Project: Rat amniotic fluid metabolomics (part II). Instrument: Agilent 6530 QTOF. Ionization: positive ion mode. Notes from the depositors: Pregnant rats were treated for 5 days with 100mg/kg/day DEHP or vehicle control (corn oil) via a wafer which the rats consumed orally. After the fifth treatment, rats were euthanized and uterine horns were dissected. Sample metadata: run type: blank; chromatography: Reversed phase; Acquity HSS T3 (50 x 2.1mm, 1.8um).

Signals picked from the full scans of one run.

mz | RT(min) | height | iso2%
541.329 | 22.38 | 3.6e5 | -
802.002 | 22.38 | 1.4e5 | -
550.315 | 22.38 | 4.9e4 | -
480.310 | 22.39 | 9.9e4 | 5
289.642 | 22.39 | 5.4e4 | -
520.310 | 22.39 | 4.6e4 | -
280.656 | 22.40 | 4.7e5 | -
535.330 | 22.42 | 4.5e4 | -
308.190 | 22.44 | 1.2e5 | 3
367.190 | 22.44 | 8.6e4 | 39
267.163 | 22.44 | 8.0e4 | -
520.323 | 22.44 | 4.8e4 | -
495.370 | 22.44 | 2.9e4 | -
480.344 | 22.45 | 2.5e5 | 9
502.327 | 22.45 | 1.2e5 | -
259.649 | 22.45 | 6.6e4 | -
507.363 | 22.45 | 6.1e4 | -
438.299 | 22.46 | 4.9e4 | -
572.370 | 22.46 | 4.1e4 | 10
594.351 | 22.46 | 3.3e4 | -
377.267 | 22.46 | 8.4e4 | 6
510.357 | 22.47 | 3.3e5 | 7
532.339 | 22.47 | 2.4e5 | -
274.655 | 22.47 | 9.9e4 | -
303.232 | 22.49 | 4.6e4 | -
413.768 | 22.49 | 4.2e4 | -
415.283 | 22.49 | 4.1e4 | -
341.180 | 22.49 | 3.6e4 | -
317.180 | 22.50 | 2.0e5 | -
279.233 | 22.50 | 1.2e5 | -
335.152 | 22.50 | 6.6e4 | 42
595.402 | 22.50 | 6.0e4 | 12
482.362 | 22.51 | 3.2e5 | 5
504.343 | 22.51 | 2.3e5 | -
548.370 | 22.51 | 8.4e4 | 8
399.769 | 22.51 | 7.3e4 | -
570.354 | 22.51 | 6.5e4 | -
159.093 | 22.51 | 4.2e4 | -
351.252 | 22.51 | 4.1e4 | -
260.658 | 22.51 | 4.8e4 | -
461.325 | 22.51 | 4.0e4 | -
293.663 | 22.51 | 3.3e4 | -
487.342 | 22.52 | 4.0e4 | -
489.355 | 22.53 | 1.0e5 | 28
541.385 | 22.53 | 4.3e4 | -
506.358 | 22.54 | 3.1e4 | -
524.372 | 22.56 | 8.5e5 | 6
546.354 | 22.56 | 5.4e5 | -
281.663 | 22.56 | 1.7e5 | -
543.845 | 22.56 | 4.1e4 | -
293.180 | 22.56 | 1.7e5 | -
408.775 | 22.56 | 9.2e4 | -
352.181 | 22.56 | 7.1e4 | 39
334.206 | 22.56 | 6.1e4 | -
487.350 | 22.58 | 4.1e4 | -
704.448 | 22.58 | 3.7e4 | 12
650.440 | 22.58 | 3.4e4 | 11
531.368 | 22.59 | 6.9e4 | -
515.370 | 22.59 | 4.3e4 | -
508.378 | 22.60 | 2.1e5 | 10
530.360 | 22.60 | 1.1e5 | -
282.279 | 22.60 | 8.3e4 | -
353.267 | 22.60 | 7.4e4 | 5
273.667 | 22.60 | 6.4e4 | -
269.227 | 22.61 | 1.2e5 | -
304.262 | 22.61 | 6.8e4 | -
513.355 | 22.61 | 4.0e4 | -
559.394 | 22.61 | 3.1e4 | -
184.985 | 22.61 | 4.7e4 | 41
281.663 | 22.63 | 3.7e5 | -
290.649 | 22.63 | 3.7e4 | -
524.372 | 22.65 | 2.9e6 | 6
805.025 | 22.65 | 1.4e5 | -
482.326 | 22.65 | 4.8e4 | -
552.331 | 22.65 | 4.2e4 | -
543.345 | 22.66 | 3.0e5 | -
445.783 | 22.67 | 5.5e4 | -
433.783 | 22.68 | 9.2e4 | -
329.248 | 22.68 | 3.0e4 | -
421.783 | 22.69 | 9.6e4 | -
305.249 | 22.69 | 8.3e4 | 4
343.195 | 22.69 | 4.9e4 | -
459.809 | 22.69 | 2.8e4 | -
546.354 | 22.70 | 2.4e6 | 6
379.283 | 22.70 | 2.2e5 | 4
535.397 | 22.70 | 1.3e5 | -
509.381 | 22.70 | 5.5e4 | -
623.433 | 22.70 | 3.2e4 | -
842.558 | 22.70 | 2.9e4 | 19
513.356 | 22.71 | 8.5e4 | -
463.343 | 22.71 | 8.0e4 | 23
281.248 | 22.71 | 4.3e4 | -
518.344 | 22.71 | 4.0e4 | -
557.378 | 22.71 | 3.9e4 | -
556.371 | 22.71 | 3.3e4 | -
531.366 | 22.71 | 3.1e4 | -
572.370 | 22.71 | 2.2e5 | 10
599.435 | 22.71 | 1.6e5 | 11
550.388 | 22.71 | 1.2e5 | -
559.397 | 22.71 | 7.7e4 | -
319.196 | 22.72 | 3.2e5 | -
487.341 | 22.72 | 1.1e5 | -
337.168 | 22.72 | 1.1e5 | 39
517.386 | 22.72 | 4.8e4 | -
539.384 | 22.72 | 4.2e4 | -
477.357 | 22.74 | 3.7e4 | -
84.960 | 22.76 | 7.1e4 | -
408.309 | 22.77 | 2.2e5 | -
125.986 | 22.77 | 2.0e5 | -
228.196 | 22.77 | 5.4e4 | -
466.332 | 22.78 | 5.7e4 | -
143.959 | 22.78 | 4.8e4 | -
184.986 | 22.78 | 4.6e4 | 42
508.376 | 22.78 | 4.4e4 | 10
538.395 | 22.81 | 4.2e4 | -
537.411 | 22.81 | 3.7e4 | -
289.193 | 22.81 | 3.0e4 | -
561.413 | 22.81 | 6.8e5 | -
577.391 | 22.81 | 6.3e4 | -
485.298 | 22.81 | 5.1e4 | -
447.346 | 22.81 | 3.3e4 | -
563.429 | 22.82 | 6.3e5 | 7
489.356 | 22.82 | 1.4e5 | -
521.419 | 22.82 | 1.0e5 | 14
546.359 | 22.82 | 6.7e4 | -
560.386 | 22.82 | 4.5e4 | -
579.400 | 22.82 | 4.2e4 | 19
336.222 | 22.83 | 1.9e5 | 4
295.196 | 22.83 | 1.8e5 | -
532.375 | 22.83 | 1.7e5 | -
510.393 | 22.83 | 1.5e5 | 7
395.222 | 22.83 | 9.8e4 | 41
613.445 | 22.83 | 8.6e4 | -
551.435 | 22.83 | 7.2e4 | -
228.197 | 22.83 | 5.5e4 | -
732.480 | 22.83 | 5.0e4 | -
678.471 | 22.83 | 3.6e4 | 11
408.310 | 22.84 | 2.0e5 | 5
541.388 | 22.84 | 1.3e5 | -
589.444 | 22.84 | 7.1e4 | -
635.479 | 22.84 | 3.5e4 | -
221.176 | 22.84 | 3.3e4 | -
491.372 | 22.85 | 6.7e5 | 7
535.397 | 22.85 | 7.2e4 | -
507.342 | 22.86 | 5.3e4 | -
125.986 | 22.87 | 1.7e5 | -
84.960 | 22.87 | 6.0e4 | -
143.959 | 22.87 | 3.9e4 | -
184.986 | 22.87 | 3.8e4 | -
365.267 | 22.89 | 2.9e4 | -
615.460 | 22.90 | 5.6e5 | -
631.437 | 22.90 | 6.5e4 | -
437.360 | 22.90 | 4.1e4 | -
513.355 | 22.90 | 3.9e4 | -
614.445 | 22.90 | 3.4e4 | -
575.461 | 22.90 | 3.4e4 | -
321.211 | 22.91 | 3.1e5 | 3
471.347 | 22.91 | 1.2e5 | -
489.355 | 22.91 | 1.1e5 | -
546.369 | 22.91 | 4.5e4 | -
558.394 | 22.91 | 3.6e4 | -
327.228 | 22.91 | 3.4e4 | -
536.406 | 22.91 | 3.0e4 | -
603.465 | 22.91 | 1.5e5 | 13
515.373 | 22.91 | 1.3e5 | -
310.311 | 22.91 | 1.1e5 | -
332.293 | 22.91 | 9.1e4 | -
362.237 | 22.91 | 8.0e4 | -
543.402 | 22.91 | 7.3e4 | -
381.297 | 22.91 | 5.9e4 | -
545.417 | 22.91 | 4.5e4 | -
487.320 | 22.91 | 2.9e4 | -
591.460 | 22.92 | 1.2e5 | -
380.210 | 22.92 | 1.0e5 | 40
587.429 | 22.92 | 3.7e4 | -
637.494 | 22.93 | 5.4e4 | -
465.390 | 22.94 | 4.4e4 | -
552.402 | 22.95 | 3.6e4 | 10
517.387 | 22.96 | 1.3e5 | -
593.474 | 22.96 | 4.2e4 | -
473.359 | 22.98 | 3.8e4 | -
449.361 | 23.01 | 4.7e4 | -
617.476 | 23.02 | 9.9e5 | -
633.446 | 23.02 | 8.6e4 | -
595.487 | 23.02 | 5.6e4 | -
577.482 | 23.02 | 5.0e4 | -
651.414 | 23.02 | 3.0e4 | -
317.224 | 23.03 | 3.1e4 | -
343.263 | 23.06 | 4.6e4 | -
365.246 | 23.06 | 2.8e4 | -
413.266 | 23.07 | 1.2e6 | 4
803.541 | 23.07 | 1.0e6 | 16
391.285 | 23.07 | 2.1e5 | -
256.146 | 23.07 | 3.3e4 | -
436.342 | 23.08 | 4.4e4 | -
798.562 | 23.10 | 3.3e4 | 15
569.418 | 23.10 | 2.8e4 | -
319.264 | 23.11 | 1.9e5 | -
519.402 | 23.11 | 1.5e5 | -
179.109 | 23.11 | 7.7e4 | -
